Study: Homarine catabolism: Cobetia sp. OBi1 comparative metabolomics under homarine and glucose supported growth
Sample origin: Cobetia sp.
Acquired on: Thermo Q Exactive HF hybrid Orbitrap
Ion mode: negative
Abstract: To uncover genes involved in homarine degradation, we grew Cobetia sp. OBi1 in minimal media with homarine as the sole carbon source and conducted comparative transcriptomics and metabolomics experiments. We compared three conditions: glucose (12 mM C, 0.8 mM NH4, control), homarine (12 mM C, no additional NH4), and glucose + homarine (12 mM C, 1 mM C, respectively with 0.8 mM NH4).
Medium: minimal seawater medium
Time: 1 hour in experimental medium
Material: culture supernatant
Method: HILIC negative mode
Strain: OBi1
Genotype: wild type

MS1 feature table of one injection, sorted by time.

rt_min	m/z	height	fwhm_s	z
12.27	123.019	8.8e4	14	-
12.27	185.083	7.9e4	10	-
12.27	144.975	6.8e4	7	-
12.27	159.030	6.8e4	17	-
12.28	339.200	7.3e4	14	-
12.31	162.019	1.6e5	15	-
12.31	191.019	1.3e5	16	-
12.31	115.014	6.6e4	8	-
12.33	125.035	1.8e5	12	-
12.33	100.039	1.3e5	45	-
12.34	212.018	1.2e5	7	-
12.34	61.027	7.6e4	29	-
12.36	166.061	1.3e5	39	-
12.36	194.996	1.2e5	18	-
12.36	135.030	1.1e5	9	-
12.36	76.003	1.0e5	23	-
12.36	158.046	9.6e4	21	-
12.38	157.011	1.3e5	17	-
12.38	72.992	1.1e5	53	-
12.38	415.142	8.3e4	8	-
12.39	591.249	3.5e5	13	-
12.39	245.013	1.3e5	19	-
12.39	164.082	1.1e5	39	-
12.39	375.119	1.1e5	15	-
12.39	146.024	8.2e4	34	-
12.39	140.046	6.9e4	6	-
12.41	82.029	4.9e5	14	-
12.41	107.043	4.5e5	28	-
12.41	181.014	4.1e5	14	-
12.41	111.055	3.1e5	12	-
12.41	124.051	3.1e5	32	-
12.41	65.997	2.6e5	23	-
12.41	108.056	1.3e5	14	-
12.41	76.987	1.1e5	10	-
12.41	108.039	1.0e5	32	-
12.41	94.004	8.4e4	10	-
12.41	176.082	8.0e4	9	-
12.41	374.128	7.5e4	8	-
12.41	389.127	7.4e4	11	-
12.41	351.143	6.9e4	6	-
12.41	200.057	6.8e4	9	-
12.41	124.040	6.0e4	17	-
12.42	416.145	4.4e5	12	-
12.42	127.050	9.5e4	23	-
12.42	98.035	7.5e4	26	-
12.42	391.096	6.4e4	9	-
12.44	375.132	4.3e5	16	-
12.44	355.154	1.5e5	14	-
12.44	354.154	6.9e4	7	-
12.45	118.040	5.2e5	9	-
12.45	130.040	5.1e5	22	-
12.45	157.051	5.0e5	9	-
12.45	198.078	2.6e5	4	-
12.45	144.056	2.4e5	8	-
12.45	61.002	2.2e5	5	-
12.45	184.062	1.7e5	34	-
12.45	210.078	1.7e5	19	-
12.45	89.013	1.5e5	5	-
12.45	225.089	1.4e5	13	-
12.45	228.089	1.4e5	35	-
12.45	201.078	1.2e5	18	-
12.45	185.083	1.2e5	20	-
12.45	158.072	1.1e5	15	-
12.45	183.067	1.0e5	19	-
12.45	151.062	9.6e4	11	-
12.45	205.073	8.2e4	9	-
12.45	255.100	8.1e4	7	-
12.45	227.202	7.3e4	22	-
12.47	415.111	7.9e4	11	-
12.48	94.992	4.1e5	29	-
12.48	61.036	7.8e4	11	-
12.50	84.019	1.0e5	31	-
12.52	272.884	7.1e4	13	-
12.52	276.932	6.8e4	8	-
12.55	93.008	1.9e5	18	-
12.55	89.023	1.4e5	12	-
12.55	135.030	8.1e4	9	-
12.56	197.999	6.9e4	11	-
12.58	138.977	1.4e5	15	-
12.60	115.003	1.6e5	16	-
12.60	392.864	6.2e4	12	-
12.61	71.013	9.5e4	21	-
12.61	127.050	8.1e4	16	-
12.61	174.078	6.2e4	9	-
12.63	166.957	6.6e4	19	-
12.64	239.088	1.0e5	45	-
12.64	148.961	8.6e4	24	-
12.69	200.997	1.0e5	112	-
12.69	339.200	8.4e4	11	-
12.69	170.004	8.2e4	14	-
12.71	144.975	6.9e4	18	-
12.73	215.002	1.7e5	13	-
12.73	122.967	9.2e4	20	-
12.74	238.998	8.5e4	13	-
12.79	99.988	1.7e5	15	-
12.79	152.986	1.6e5	10	-
12.80	137.024	1.5e5	15	-
12.80	258.921	1.4e5	56	-
12.80	68.024	1.0e5	9	-
12.82	141.000	3.1e5	39	-
12.82	146.024	9.6e4	20	-
12.82	61.036	6.9e4	27	-
12.83	181.014	3.7e5	13	-
12.83	222.915	9.7e4	35	-
12.83	100.003	9.2e4	71	-
12.85	208.025	9.7e4	9	-
12.87	392.864	9.1e4	23	-
12.87	84.019	7.2e4	8	-
12.87	77.968	6.4e4	10	-
12.88	202.073	1.1e5	7	-
12.88	210.079	1.1e5	9	-
12.88	116.024	1.0e5	9	-
12.88	184.062	7.6e4	10	-
12.88	123.019	6.6e4	10	-
12.90	180.958	1.4e5	29	-
12.90	82.960	8.8e4	55	-
12.90	69.008	8.4e4	8	-
12.90	76.990	8.2e4	34	-
12.92	96.976	3.7e5	80	-
12.93	162.959	1.1e5	40	-
12.93	71.013	9.3e4	10	-
12.93	89.013	8.9e4	12	-
12.93	61.009	8.5e4	28	-
12.93	119.024	7.4e4	9	-
12.93	159.011	7.4e4	27	-
12.93	110.024	6.9e4	7	-
12.95	185.083	9.6e4	28	-
12.95	112.039	6.7e4	7	-
12.96	212.018	9.7e4	10	-
12.98	76.987	1.1e5	7	-
12.98	140.046	8.7e4	18	-
12.99	298.914	8.8e4	44	-
13.01	228.070	2.8e5	88	-
13.01	128.034	9.5e4	24	-
13.06	157.011	1.5e5	89	-
13.06	75.993	6.2e4	21	-
13.07	165.077	9.5e4	20	-
13.09	84.008	2.6e5	547	-
13.09	108.056	1.1e5	25	-
13.09	139.050	7.4e4	17	-
13.09	164.082	6.5e4	16	-
13.10	180.981	2.0e5	14	-
13.14	127.050	7.8e4	12	-
13.14	104.024	6.7e4	12	-
13.15	227.128	1.1e5	83	-
13.15	146.024	9.3e4	16	-
13.15	122.967	7.8e4	20	-
13.17	158.016	9.6e4	29	-
13.17	143.071	8.8e4	7	-
13.17	159.011	7.4e4	7	-
13.18	215.997	1.0e5	15	-
13.18	210.079	9.5e4	14	-
13.18	119.060	7.9e4	31	-
13.20	61.017	1.3e5	17	-
13.20	375.953	1.3e5	11	-
13.21	100.490	2.8e5	6	-
13.21	280.959	1.3e5	13	-
13.21	156.991	1.0e5	14	-
13.21	181.662	9.9e4	13	-
13.21	235.122	7.9e4	60	-
13.23	171.983	4.6e5	13	-
13.23	216.981	1.7e5	17	-
13.23	107.986	1.5e5	15	-
13.23	201.985	1.2e5	17	-
13.23	139.937	1.1e5	16	-
13.23	110.043	9.3e4	40	-
13.23	116.024	8.9e4	16	-
13.23	89.013	7.8e4	12	-
13.25	424.962	5.1e5	11	1
13.25	95.013	1.7e5	11	-
13.25	262.961	1.6e5	16	-
13.25	158.975	1.6e5	11	-
13.25	256.944	1.2e5	15	-
13.25	402.980	9.8e4	7	-
13.25	376.948	9.2e4	7	-
13.26	100.490	4.5e5	4	-
13.26	163.062	4.0e5	33	-
13.26	220.976	4.0e5	11	-
13.26	66.009	3.3e5	9	-
13.26	111.055	3.2e5	6	-
13.26	61.115	2.8e5	32	-
13.26	79.956	2.7e5	10	-
13.26	90.009	1.7e5	17	-
13.26	61.003	1.5e5	7	-
13.26	156.996	1.2e5	19	-
13.26	182.009	9.2e4	13	-
13.26	108.039	6.9e4	7	-
13.26	78.966	6.3e4	10	-
13.28	222.968	4.4e5	13	-
13.28	452.930	2.6e5	13	-
13.28	218.960	1.2e5	9	-
13.28	240.966	1.0e5	18	-
13.28	116.034	9.2e4	18	-
13.29	122.035	4.1e5	11	-
13.29	150.066	3.1e5	32	-
13.29	175.062	3.1e5	13	-
13.29	100.986	2.6e5	11	-
13.29	107.024	2.4e5	10	-
13.29	181.328	1.9e5	10	-
13.29	461.034	1.9e5	8	-
